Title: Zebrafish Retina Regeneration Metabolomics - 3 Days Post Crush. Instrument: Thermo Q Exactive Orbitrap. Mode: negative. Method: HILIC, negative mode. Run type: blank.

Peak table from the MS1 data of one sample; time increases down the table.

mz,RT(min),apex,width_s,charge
318.853,7.25,2.9e4,35,-
300.932,7.25,1.8e4,12,-
266.882,7.27,1.1e5,53,-
200.890,7.27,5.9e4,47,-
294.871,7.27,4.3e4,28,-
236.887,7.27,3.2e4,59,-
245.898,7.27,2.8e4,27,-
336.865,7.27,2.6e4,19,-
189.939,7.27,2.2e4,25,-
198.894,7.29,1.3e5,54,-
335.868,7.29,1.0e5,58,-
316.853,7.29,5.1e4,39,-
334.869,7.29,4.4e4,52,-
248.909,7.29,4.2e4,57,-
155.902,7.29,3.5e4,53,-
297.869,7.29,3.2e4,38,-
158.977,7.29,2.7e4,45,-
194.910,7.29,2.3e4,13,-
203.936,7.29,1.9e4,21,-
161.893,7.29,1.9e4,15,-
414.819,7.29,1.8e4,13,-
306.077,7.30,6.7e4,8,-
154.927,7.30,6.0e4,53,-
319.851,7.30,5.2e4,37,-
313.886,7.30,4.9e4,54,-
387.839,7.30,3.0e4,38,-
310.887,7.30,2.4e4,22,-
194.900,7.30,2.3e4,9,-
344.979,7.30,2.2e4,7,-
82.971,7.30,1.7e4,5,-
157.930,7.32,2.9e4,53,-
143.951,7.32,2.3e4,12,-
296.872,7.32,1.6e4,9,-
336.887,7.34,4.5e4,23,-
179.891,7.34,4.1e4,36,-
402.857,7.34,3.2e4,109,-
159.893,7.34,2.9e4,38,-
181.946,7.36,2.9e4,48,-
173.045,7.36,1.9e4,6,-
194.946,7.37,1.3e5,35,-
